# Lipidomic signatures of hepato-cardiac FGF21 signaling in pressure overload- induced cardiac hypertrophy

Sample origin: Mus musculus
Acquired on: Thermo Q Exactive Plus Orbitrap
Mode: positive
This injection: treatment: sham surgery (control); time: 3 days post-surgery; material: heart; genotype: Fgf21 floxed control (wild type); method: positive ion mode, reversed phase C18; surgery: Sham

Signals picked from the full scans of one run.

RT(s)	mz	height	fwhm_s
35	198.1487	1.5e5	10
35	183.1015	1.5e5	10
35	342.2271	1.5e5	13
35	288.1800	1.4e5	10
35	185.1283	1.3e5	6
35	165.0909	1.2e5	6
35	253.1433	9.0e4	13
37	576.3693	1.8e6	10
37	376.2680	1.4e6	10
37	153.0326	9.2e5	8
37	284.0461	7.7e5	8
37	358.2582	7.4e5	10
37	174.1599	6.1e5	6
37	286.2371	5.2e5	10
37	188.0766	4.8e5	8
37	265.0153	4.2e5	8
37	226.1798	4.0e5	10
37	303.0770	3.1e5	8
37	241.9993	3.1e5	10
37	332.2426	2.5e5	10
37	302.2320	2.0e5	10
37	211.0925	1.9e5	6
37	244.1903	1.9e5	10
37	156.1494	1.8e5	14
37	356.2427	1.8e5	10
37	370.2583	1.7e5	12
37	155.0300	1.6e5	8
37	191.0945	1.6e5	6
37	372.2740	1.4e5	16
37	267.0128	1.3e5	8
37	230.1235	1.2e5	8
37	346.2583	1.1e5	15
37	318.2271	1.1e5	17
37	304.2113	1.1e5	17
37	209.1171	1.0e5	9
37	227.1275	9.9e4	17
37	234.1485	9.5e4	9
39	228.1956	1.4e6	6
39	442.3363	9.0e5	10
39	340.2479	7.3e5	8
39	540.0290	5.2e5	6
39	525.3536	2.3e5	10
39	166.1226	1.6e5	13
39	358.2221	1.6e5	12
39	195.1379	1.5e5	17
39	450.3063	1.1e5	12
39	237.1483	8.5e4	37
41	389.2534	1.4e6	6
41	717.9586	6.6e5	8
41	384.2742	6.2e5	8
41	360.2741	4.6e5	8
41	329.0049	2.3e5	8
41	327.0079	2.1e5	6
41	237.1847	8.7e4	11
41	354.2634	8.1e4	8
43	386.2899	1.1e6	8
43	495.3428	7.1e5	10
43	362.2686	5.2e5	6
43	392.2797	2.5e5	12
43	314.1958	2.4e5	14
43	386.2535	2.0e5	16
43	330.2636	2.0e5	21
43	442.3526	1.6e5	6
43	167.1179	1.6e5	32
43	192.1382	7.3e4	8
45	356.2792	3.7e5	8
45	328.2996	3.5e5	6
45	270.3152	3.1e5	10
45	474.2868	2.6e5	18
45	573.3678	2.5e5	6
45	209.1535	2.3e5	8
45	634.4221	2.2e5	7
45	476.3195	1.8e5	8
45	314.2685	9.0e4	17
45	269.2108	7.7e4	24
47	388.3056	1.9e6	7
47	288.2894	1.1e6	7
47	348.3257	1.0e6	9
47	438.3213	7.4e5	7
47	214.2528	3.5e5	7
47	316.2843	1.7e5	5
47	374.2103	1.6e5	13
47	304.2845	1.4e5	13
49	454.3888	3.9e5	7
49	400.2690	2.8e5	5
49	244.2633	2.7e5	7
49	295.2263	1.5e5	24
49	294.2425	1.1e5	15
49	297.2420	1.0e5	34
49	501.4082	1.0e5	7
50	408.3468	8.9e5	5
50	358.2949	8.8e5	9
50	321.2420	5.4e5	7
50	422.3624	5.0e5	5
50	420.3106	3.7e5	7
50	230.2476	3.6e5	9
50	563.3644	2.6e5	5
50	319.2265	2.1e5	7
50	366.3000	2.1e5	9
50	272.2580	1.5e5	24
50	536.4159	1.0e5	9
50	364.2842	9.2e4	11
50	406.3311	8.7e4	7
52	578.0391	1.2e6	7
52	163.0752	1.0e6	7
52	388.2118	8.8e5	7
52	866.5552	6.8e5	7
52	434.0319	4.0e5	6
52	433.7813	3.6e5	11
52	402.2269	3.1e5	5
52	748.5414	1.6e5	6
52	402.3206	1.5e5	11
52	380.3154	9.4e4	9
52	318.3150	8.4e4	22
54	280.2630	7.3e5	8
54	384.3102	4.3e5	10
54	436.3054	4.2e5	13
54	343.3312	4.0e5	8
54	574.3711	3.3e5	9
54	660.4890	2.6e5	8
54	616.4629	2.4e5	10
54	704.5153	1.8e5	8
54	327.2527	1.2e5	11
56	486.3550	1.8e6	6
56	374.3408	1.5e6	8
56	500.3706	9.5e5	6
56	300.3256	6.1e5	6
56	296.2579	6.0e5	8
56	528.4103	4.2e5	8
56	376.3565	4.1e5	10
56	572.4361	3.6e5	8
56	341.3155	2.7e5	8
56	383.3625	2.5e5	8
56	390.3209	2.3e5	15
56	269.2470	1.2e5	11
56	404.3364	1.0e5	13
56	279.2315	8.7e4	28
56	420.2953	8.0e4	32
58	510.2825	1.2e6	8
58	355.2834	9.2e5	8
58	205.0857	8.5e5	8
58	440.3574	6.7e5	8
58	432.3674	5.0e5	13
58	395.2764	4.3e5	11
58	484.3840	4.2e5	10
58	417.3322	3.1e5	8
58	630.4783	2.5e5	6
58	200.2007	2.3e5	6
58	357.2992	1.8e5	8
58	289.2156	1.1e5	10
58	428.3365	1.1e5	27
58	410.3258	9.6e4	13
58	446.3831	8.7e4	11
60	570.3548	1.7e6	7
60	494.3235	1.3e6	8
60	418.3523	1.2e6	11
60	396.3315	5.9e5	8
60	242.2837	3.6e5	8
60	420.3101	3.3e5	6
60	352.3048	2.8e5	8
60	184.0731	2.6e5	8
60	542.4257	2.3e5	11
60	195.1225	2.1e5	11
60	380.3361	1.9e5	9
60	184.0712	1.7e5	8
60	482.4196	1.7e5	9
60	400.3052	1.3e5	28
60	466.4096	8.3e4	13
62	542.3211	1.1e6	7
62	722.5040	1.0e6	6
62	588.3138	3.5e5	7
62	498.3998	1.7e5	13
62	336.3093	1.4e5	5
62	339.2882	1.3e5	9
62	422.3839	7.8e4	58
65	340.3200	8.1e5	5
65	782.4828	6.0e5	7
65	672.4317	5.8e5	7
65	474.3569	4.6e5	5
65	504.8262	3.1e5	9
65	556.4412	2.5e5	9
65	1008.1437	1.9e5	9
65	454.3731	1.2e5	9
65	372.3463	1.2e5	13
65	546.3554	1.8e6	7
65	386.3258	1.2e6	9
65	482.3234	7.3e5	5
65	303.2313	5.3e5	7
65	512.4154	5.0e5	7
65	343.3311	4.4e5	7
65	298.2734	3.6e5	7
65	280.2630	3.3e5	7
65	504.5752	3.3e5	9
65	258.2787	3.1e5	9
65	390.3360	3.0e5	7
65	357.3469	2.1e5	15
65	227.2003	1.8e5	9
65	384.3464	1.3e5	9
65	167.0128	1.2e5	71
65	346.3463	9.3e4	15
